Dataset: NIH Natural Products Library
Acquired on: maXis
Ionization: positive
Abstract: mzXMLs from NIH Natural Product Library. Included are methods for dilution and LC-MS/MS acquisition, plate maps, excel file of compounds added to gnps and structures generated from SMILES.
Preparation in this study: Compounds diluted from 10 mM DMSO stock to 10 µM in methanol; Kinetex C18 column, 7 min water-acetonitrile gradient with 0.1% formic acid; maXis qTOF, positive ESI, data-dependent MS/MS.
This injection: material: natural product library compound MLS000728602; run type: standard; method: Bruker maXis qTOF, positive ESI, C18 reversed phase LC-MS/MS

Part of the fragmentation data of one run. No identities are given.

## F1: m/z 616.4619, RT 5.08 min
mass/charge;I(rel)
115.073;685
216.885;803
240.078;764
246.870;862
253.985;803
297.206;803
324.815;685
351.958;783
370.829;842
409.127;764
435.974;881
501.269;901
531.289;999
543.521;823

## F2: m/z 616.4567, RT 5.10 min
mass/charge;I(rel)
117.086;500
142.882;419
190.111;999
238.889;540
249.982;756
262.921;391
318.142;391
324.880;513
357.220;405
375.913;446
392.015;459
515.860;405
525.142;459
579.094;661

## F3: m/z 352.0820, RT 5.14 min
mass/charge;I(rel)
108.050;266
111.918;290
115.053;306
133.053;306
150.938;411
153.931;266
241.082;588
242.080;798
243.079;532
256.931;298
277.052;999
278.059;370
279.051;298
295.069;588

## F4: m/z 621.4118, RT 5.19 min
mass/charge;I(rel)
128.075;426
140.102;328
177.106;426
236.977;385
275.903;360
316.979;426
416.796;336
455.012;319
476.404;450
482.187;311
491.841;377
506.317;442
599.214;368
619.395;999

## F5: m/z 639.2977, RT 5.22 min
mass/charge;I(rel)
124.903;767
150.902;821
185.131;892
250.177;785
293.866;963
382.771;571
437.185;713
446.098;607
519.501;785
552.059;838
572.113;607
623.682;874
637.406;999
637.444;946

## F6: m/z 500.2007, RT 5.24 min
mass/charge;I(rel)
149.064;136
153.803;139
198.074;145
204.032;130
222.953;118
231.022;115
250.099;142
265.082;151
343.046;133
379.042;192
430.837;118
433.228;124
471.137;127
500.202;999

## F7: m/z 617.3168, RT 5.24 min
mass/charge;I(rel)
95.088;341
140.108;999
180.101;291
215.072;284
245.088;299
281.111;291
293.121;512
294.116;295
321.119;348
338.137;391
350.145;277
432.219;779
433.224;441
434.230;384

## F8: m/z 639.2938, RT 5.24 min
mass/charge;I(rel)
293.174;539
303.116;550
338.128;460
456.150;629
500.227;415
516.187;449
522.187;382
523.219;528
534.165;853
538.198;370
588.114;382
636.426;517
637.426;618
639.303;999

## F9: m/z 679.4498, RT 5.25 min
mass/charge;I(rel)
133.090;62
398.227;85
404.299;87
425.081;60
431.056;62
433.294;57
439.510;69
474.118;62
520.223;69
522.200;112
534.182;55
603.450;64
611.121;75
679.460;999

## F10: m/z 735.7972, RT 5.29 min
mass/charge;I(rel)
180.101;144
203.072;145
281.118;179
293.116;328
338.140;212
432.219;999
433.221;388
460.216;147
478.224;252
479.215;138
516.172;759
517.168;310
534.178;723
535.188;438

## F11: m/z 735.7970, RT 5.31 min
mass/charge;I(rel)
112.118;500
115.075;370
221.200;465
293.111;413
321.109;594
325.074;362
338.155;456
355.192;388
400.171;396
432.222;465
472.157;336
516.166;500
534.181;999
603.641;388

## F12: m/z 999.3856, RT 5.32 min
mass/charge;I(rel)
128.959;168
291.113;157
501.201;193
522.189;999
523.186;211
525.607;142
536.205;142
542.987;200
732.122;197
755.172;160
866.123;150
895.312;146
977.836;208
996.383;142
